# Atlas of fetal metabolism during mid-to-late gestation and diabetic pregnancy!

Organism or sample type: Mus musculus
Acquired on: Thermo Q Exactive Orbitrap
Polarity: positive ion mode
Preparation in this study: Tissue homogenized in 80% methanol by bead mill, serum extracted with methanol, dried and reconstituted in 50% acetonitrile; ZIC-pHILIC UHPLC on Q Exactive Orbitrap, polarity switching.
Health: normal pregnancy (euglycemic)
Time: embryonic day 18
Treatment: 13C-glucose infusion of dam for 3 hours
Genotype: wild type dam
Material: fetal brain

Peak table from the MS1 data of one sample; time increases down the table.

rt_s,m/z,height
1561,140.0701,5.0e3
1561,185.1278,4.6e3
1561,251.1996,4.4e3
1565,488.9807,4.1e3
1568,490.9781,5.9e3
1572,113.0597,4.9e3
1572,210.1850,4.2e3
1575,187.2242,5.6e3
1575,103.0867,4.4e3
1579,212.1171,8.3e3
1579,214.2520,6.0e3
1579,280.1531,4.6e3
1579,324.1428,4.2e3
1586,251.1265,4.8e3
1586,254.1488,4.4e3
1586,245.2098,4.2e3
1590,154.9896,9.6e3
1590,171.1051,6.9e3
1590,241.2154,4.3e3
1593,199.0961,4.4e3
1593,410.1824,4.3e3
1593,111.0804,4.2e3
1596,213.0937,2.1e4
1596,194.1532,7.5e3
1596,143.0697,4.3e3
1596,155.0696,3.8e3
1600,212.0589,3.1e4
1600,200.2365,1.1e4
1600,214.2158,6.5e3
1600,213.1948,5.2e3
1600,174.1846,5.1e3
1600,194.1283,4.3e3
1600,110.0601,4.3e3
1600,240.1346,4.1e3
1600,173.1279,4.1e3
1604,186.2210,4.0e4
1604,158.1898,3.4e4
1604,78.9560,4.4e3
1604,192.1378,4.3e3
1604,215.1568,4.2e3
1607,468.3870,5.8e3
1607,170.0807,5.1e3
1607,138.0909,3.9e3
1611,212.1764,3.6e4
1614,190.1158,4.0e3
1621,223.1681,4.9e3
1621,137.0244,4.4e3
1621,344.0329,3.9e3
1624,294.1321,4.7e3
1624,241.1787,3.9e3
1628,238.1987,4.2e3
1631,167.0810,4.6e3
1631,421.1984,4.6e3
1635,212.1383,8.3e3
1635,211.0959,4.8e3
1635,241.2154,4.7e3
1635,137.1320,4.1e3
1638,179.1060,4.9e3
1638,292.0342,4.7e3
1638,155.0809,4.5e3
1642,212.1774,3.3e4
1642,212.1212,5.4e3
1645,252.2058,4.7e3
1649,171.1043,6.3e3
1656,394.0438,4.8e3
1659,258.2051,5.3e3
